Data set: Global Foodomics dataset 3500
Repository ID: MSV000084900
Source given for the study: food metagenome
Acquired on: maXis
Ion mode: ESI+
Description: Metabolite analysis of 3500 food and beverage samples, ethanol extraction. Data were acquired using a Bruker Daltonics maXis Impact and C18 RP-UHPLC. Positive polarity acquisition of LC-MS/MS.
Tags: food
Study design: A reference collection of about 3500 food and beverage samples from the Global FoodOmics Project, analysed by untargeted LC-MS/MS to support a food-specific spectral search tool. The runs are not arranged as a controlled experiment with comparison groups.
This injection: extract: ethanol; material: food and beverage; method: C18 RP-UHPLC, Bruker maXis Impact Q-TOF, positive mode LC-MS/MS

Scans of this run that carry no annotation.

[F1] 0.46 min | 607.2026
90.0385:1 119.0166:36 120.0176:2 121.0107:2 130.0496:8 131.0510:1 136.0429:40 137.0479:2 202.0550:5 248.0595:7 249.0638:2 265.0856:100 266.0905:12 267.0779:3 268.1032:5 269.1089:2 353.0934:1 365.1003:2

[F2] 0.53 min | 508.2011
85.0271:2 91.0393:2 103.0547:2 107.0476:1 120.0811:88 121.0851:9 127.0375:1 131.0488:3 145.0495:5 149.0599:8 163.0594:6 164.0616:1 166.0861:100 167.0899:11 168.0945:1

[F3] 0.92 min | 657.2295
139.0394:3 146.0612:6 159.0919:3 188.0709:100 189.0726:12 205.0975:36 206.1004:3 291.0860:5 475.1207:2

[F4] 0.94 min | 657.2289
123.0435:1 132.0793:2 139.0377:3 146.0605:7 159.0906:2 188.0709:100 189.0741:12 190.0737:2 205.0525:1 205.0974:46 206.1014:6 291.0859:6 475.1222:1

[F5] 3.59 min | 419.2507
86.0976:17 132.1017:22 149.0212:8 173.1276:100 174.1324:5 191.0711:71 201.1226:15 219.1348:14

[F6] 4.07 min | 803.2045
127.0380:7 165.0922:6 177.0536:100 178.0604:8 183.1500:6 195.0642:6 207.1002:9 303.0500:64 304.0503:12 321.0947:16 339.1071:28 340.1123:8 474.1722:5 627.2565:7 630.3544:6

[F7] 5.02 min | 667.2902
135.1146:3 141.0187:5 145.0483:8 175.1491:4 381.0747:5 423.0811:17 423.3637:4 441.0944:15 490.2363:5 497.0804:20 539.0856:10 539.9958:5 557.1025:6 622.0302:100 623.0302:19 624.0445:6 667.2813:6

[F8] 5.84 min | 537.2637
86.0964:3 104.1081:27 105.1104:4 124.9973:4 173.1350:3 184.0734:100 185.0782:4 189.1630:3 191.1772:3 279.0378:5 280.0617:3 335.0348:5 395.0424:3 425.0935:3 481.0898:13 500.2449:15 500.3129:5 500.7490:9 518.3235:36 519.3216:8 520.3288:4 534.3141:3

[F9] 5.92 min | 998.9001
120.0810:4 165.1029:4 212.1010:4 229.1185:100 230.1189:9 282.1439:8 324.1906:4 325.1822:5 342.1424:14 367.2302:3 395.2272:16 427.2426:7 439.2479:10 455.2307:11 469.2494:6 534.3271:12 535.3364:8 536.2884:4 582.2920:9 583.2963:4 605.3593:13 606.3672:7 637.3425:6 662.3837:10 663.3902:4 666.3658:3 713.3340:11 714.3425:5 744.4677:6 745.4080:3 826.4188:13 827.4233:5 833.4705:12 834.4789:4 858.5125:6 872.5276:7

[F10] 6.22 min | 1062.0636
127.0389:6 129.0534:7 141.0162:6 145.0488:40 147.0654:13 159.0268:6 163.0593:10 177.0390:4 177.1620:6 189.1625:5 191.1811:10 201.1653:8 203.1780:11 205.1940:5 207.1670:4 217.1953:17 229.1944:6 255.0826:4 255.2121:4 273.0932:3 297.2609:5 305.0882:4 309.1151:5 321.0816:3 323.0943:5 405.3564:8 407.3687:100 408.3719:37 409.3720:6 423.3630:28 424.3624:10 425.3796:15 426.3813:8 551.3951:5 601.4118:11 602.4181:5

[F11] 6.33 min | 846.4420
119.0845:13 135.0802:7 147.0602:2 281.1387:5 415.1631:1 415.2142:17 416.2146:5 437.1935:100 438.1962:8

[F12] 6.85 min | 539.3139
86.0978:3 104.1073:28 105.1124:1 109.1015:1 121.1011:1 146.9815:20 164.9902:1 184.0725:3 335.1919:1 337.2076:3 337.2738:15 338.2788:2 359.2534:1 364.0239:1 439.2255:3 455.1874:1 473.1971:5 483.2490:100 484.2523:13 485.2638:1 502.2569:1 502.3316:4 503.3301:2 509.7732:2 510.2836:1 520.3478:1 537.2099:1 537.3023:48 539.3136:6

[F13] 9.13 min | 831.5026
85.1030:1 109.1024:1 133.0958:2 137.1340:2 149.1262:1 151.1434:1 161.1322:2 165.1690:2 173.1356:2 175.1496:2 184.0737:100 185.0766:3 217.1928:4 231.2117:3 239.2388:4 241.1947:6 243.2151:2 259.2034:7 265.2545:3 313.2738:16 314.2820:3 315.2319:11 316.2354:2 571.4719:57 572.4747:18 573.4765:6 575.5006:3 577.5197:54 578.5333:2 829.0365:3

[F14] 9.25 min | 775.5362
95.0859:5 109.0999:2 121.1000:4 135.1172:3 137.1345:3 143.0855:2 145.1027:2 146.9822:2 147.1158:3 149.1316:4 159.1184:4 163.1455:2 184.0732:100 185.0775:6 187.1467:2 201.1620:2 243.2241:2 259.2041:3 261.2201:12 262.2272:2 333.2464:3 335.2581:51 336.2617:10 337.2726:4 595.4775:5 596.4683:2 597.4877:3 613.4803:8 614.4861:3 721.4666:2 754.5392:7 755.5371:3 756.5428:2 772.5046:2 772.5533:4 773.5565:2

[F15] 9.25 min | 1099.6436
91.0384:4 95.0850:2 127.0390:4 133.1037:3 135.1173:5 145.0509:9 147.1165:4 149.1310:3 159.1161:3 163.0597:35 164.0694:2 175.1496:2 184.0707:2 241.1912:2 243.2131:4 259.2067:9 261.2208:25 262.2260:4 263.2384:3 307.2631:3 317.2470:2 325.1113:6 333.2474:8 335.2589:100 336.2615:17 337.2715:15 338.2801:2 496.3549:6 539.4534:2 595.4688:14 596.4707:4 613.4823:32 614.4850:19 615.4908:4 1096.8611:3 1097.8651:3

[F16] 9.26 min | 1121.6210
145.0490:3 163.0608:3 184.0765:3 307.2676:4 335.2583:8 336.2630:7 603.5366:2 614.4885:3 1121.6219:100

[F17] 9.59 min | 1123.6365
133.0890:3 163.0597:7 164.0632:3 307.2632:10 308.2715:2 335.2587:7 336.2578:4 337.2736:10 338.2776:4 598.4844:4 616.5059:6 617.5083:4 959.5752:7 960.5778:8 1123.6401:100

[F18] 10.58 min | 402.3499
83.0867:1 107.0484:2 108.0570:3 109.0634:3 121.0642:4 123.0435:2 124.0506:2 135.0818:2 136.0519:32 137.0596:100 138.0666:38 139.0698:3 149.0595:5 149.0961:5 150.0675:12 151.0755:3 159.0811:1 162.0671:1 163.0751:10 164.0795:2 177.0912:71 178.0946:9 191.1079:5 192.1135:2 206.1308:2 359.2940:1 402.3498:46

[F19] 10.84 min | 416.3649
122.0725:2 123.0796:2 135.0815:2 149.0963:2 150.0671:15 151.0754:100 152.0800:13 153.0831:1 163.0762:1 163.1127:1 164.0831:2 165.0918:2 177.0911:9 178.0947:1 191.1069:19 192.1133:2 205.1218:4 416.3647:28

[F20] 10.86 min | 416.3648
122.0721:2 123.0799:3 135.0791:2 137.0607:1 138.0665:1 149.0953:1 150.0678:18 151.0754:100 152.0801:16 153.0837:1 163.0743:1 164.0834:2 165.0907:1 177.0911:8 178.0949:1 191.1071:19 192.1105:3 205.1225:3 416.3655:22

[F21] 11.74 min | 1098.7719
89.0617:3 95.0861:3 97.0998:3 123.1144:3 133.0846:7 161.1340:4 163.1488:2 167.1420:2 175.1500:3 177.1133:4 189.1628:3 195.1184:3 239.1502:6 245.2264:11 246.2279:3 263.2363:13 264.2385:3 281.2484:4 283.1773:3 307.2048:3 307.2632:100 308.2675:24 309.2733:6 772.4744:3 817.0010:2 821.6166:4 831.5494:3 865.6454:4 904.5460:3 905.0468:4 905.5377:4 909.6583:3 1007.6548:5 1008.6522:4 1096.8097:4 1098.7853:36

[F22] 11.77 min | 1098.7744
89.0614:3 95.0856:3 123.1168:4 133.0881:10 137.1321:3 151.1082:3 163.1493:5 177.1146:4 184.0710:3 195.1220:3 207.1690:2 239.1543:3 245.2281:10 246.2316:4 263.2385:20 264.2445:3 281.2386:3 283.1751:2 307.2642:100 308.2670:25 309.2785:6 327.2035:3 351.2844:3 525.2841:3 613.3489:3 657.4551:3 657.9662:3 821.6126:4 822.6238:3 865.6445:4 905.0533:5 905.5421:3 909.6539:3 1007.6473:9 1008.6531:6 1098.7764:33

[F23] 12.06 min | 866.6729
133.0855:3 263.2359:4 307.2638:17 308.2645:3 585.4011:3 863.0969:4 863.3483:4 866.6723:100

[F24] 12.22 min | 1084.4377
97.1027:4 133.0858:8 135.1145:3 147.1160:2 149.1387:2 151.1523:3 161.1318:2 165.1293:5 175.1493:3 177.1071:4 179.1445:3 179.1852:3 195.1236:3 239.1501:6 245.2319:8 246.2284:3 263.2359:17 264.2399:4 281.2446:3 307.2637:100 308.2671:17 309.2770:3 325.2757:2 327.1991:2 541.3679:4 585.3977:3 821.6060:7 822.6116:3 860.5101:3 865.6387:5 883.0302:4 891.6262:3 909.6757:3 1007.6460:3 1082.7574:3 1084.4349:45

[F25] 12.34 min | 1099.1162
123.1182:4 133.0866:10 135.1164:4 144.0799:4 147.1147:3 151.1143:3 161.1353:3 165.1230:3 189.1619:3 239.1490:4 245.2260:12 246.2319:3 263.2356:23 264.2399:3 281.2524:7 283.1721:5 289.2562:5 307.2645:100 308.2667:27 309.2763:4 351.2915:3 569.3145:3 777.5795:3 821.6185:7 838.5110:3 865.6451:5 904.5488:4 909.6596:5 1007.6441:6 1008.6464:3 1095.4387:4 1096.8073:4 1097.0854:5 1097.3093:12 1097.4199:5 1099.1124:51

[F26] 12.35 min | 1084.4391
89.0609:3 133.0891:11 177.1099:7 245.2246:9 263.2369:21 264.2433:7 283.1806:4 307.2639:100 308.2702:24 309.2677:3 327.1986:3 415.2536:4 585.3933:5 821.6161:6 822.6109:5 865.6321:6 882.5324:4 909.6591:6 1007.6557:4 1082.4149:3 1084.4327:48

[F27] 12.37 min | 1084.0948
83.0845:4 89.0612:4 95.0874:4 97.1019:4 133.0861:18 135.1163:4 177.1120:7 239.1503:6 245.2245:16 263.2341:27 264.2406:4 281.2458:4 307.1879:4 307.2637:100 308.2664:25 309.2722:6 630.4333:4 772.4655:4 821.6116:6 822.6021:5 865.6429:8 866.6466:4 883.0416:6 891.2750:4 910.6735:3 953.6938:3 1082.4156:4 1084.1008:70

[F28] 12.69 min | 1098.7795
83.0861:3 89.0604:7 95.0840:4 119.0873:3 133.0801:6 151.1497:5 163.1430:4 177.1156:4 179.1450:4 195.1288:6 239.1505:5 245.2265:13 246.2311:3 263.2365:20 307.2641:100 308.2651:25 309.2751:8 777.5948:4 794.9863:3 821.6135:3 831.5413:3 866.6348:3 905.5450:3 1007.6373:10 1008.6534:3 1094.7812:3 1096.7998:7 1097.1331:4 1098.7820:54

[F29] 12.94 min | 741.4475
109.1018:8 124.9397:9 142.9481:7 184.0752:5 461.2047:31 462.2109:9 463.2112:5 599.5047:83 600.5042:29 601.5053:4 738.5248:4 739.4356:15 741.4437:100

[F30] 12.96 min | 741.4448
121.1014:4 124.9377:7 142.9514:7 263.2358:7 307.2704:4 459.1909:5 461.2039:34 462.2115:10 463.2277:5 599.5034:65 600.5092:20 601.5063:7 678.5941:3 739.4243:11 741.4436:100

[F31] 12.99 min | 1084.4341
133.0848:10 147.1179:4 151.1120:4 153.1666:4 163.1452:4 175.1514:4 177.1131:6 195.1228:8 239.1510:4 245.2291:12 246.2298:6 263.2378:16 264.2408:7 281.2454:4 283.1730:8 307.2650:100 308.2676:26 309.2726:7 310.2744:3 327.2028:3 371.2449:3 611.4296:4 629.4226:5 777.5914:4 794.9760:4 821.6085:7 822.6151:4 865.6411:7 866.6398:4 883.5555:3 909.6403:5 954.6928:3 984.6858:3 1036.1577:3 1082.7675:5 1084.4349:62

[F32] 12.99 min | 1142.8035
109.1016:3 123.1188:3 133.0892:10 165.1647:4 175.1477:3 177.1129:8 179.1432:3 179.1795:4 188.1027:4 193.1554:5 195.1242:4 207.1765:3 239.1476:5 245.2239:8 263.2379:25 264.2429:5 283.1798:5 307.2648:100 308.2695:23 309.2707:7 310.2780:3 327.1985:3 341.2342:3 385.2595:3 437.2501:3 527.3372:3 561.4875:3 926.5516:3 927.0596:3 970.5938:5 971.0880:4 1140.7690:3 1140.8390:3 1141.2129:3 1142.8079:45

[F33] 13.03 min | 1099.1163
109.1021:3 111.1137:4 133.0867:10 137.1338:3 149.1328:4 175.0967:3 177.1109:5 179.1423:4 179.1814:3 195.1225:3 239.1528:6 245.2265:13 263.2393:19 264.2411:3 281.2568:4 283.1732:4 307.2640:100 308.2667:20 309.2821:3 395.3113:2 587.4990:3 657.4601:3 821.6208:3 877.5723:3 904.5480:6 905.0606:3 905.5496:5 909.6763:4 1007.6368:5 1008.6476:3 1057.6812:3 1096.7562:3 1096.8043:5 1097.3300:4 1097.4316:3 1099.1119:48

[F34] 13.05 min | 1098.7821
83.0873:3 109.1014:3 123.1171:6 133.0874:9 149.1335:5 151.0993:3 161.1365:4 165.1269:3 175.1493:4 177.1125:7 179.1417:4 193.1632:3 195.1233:7 239.1509:8 245.2296:11 263.2359:16 264.2401:4 281.2510:3 283.1744:4 307.2637:100 308.2693:21 309.2685:7 327.2032:6 657.4602:3 821.6294:4 822.6010:3 831.5574:3 860.5330:3 865.6415:4 904.5533:4 905.0498:5 906.0391:3 1007.6484:4 1008.6477:6 1096.8125:3 1098.7827:46
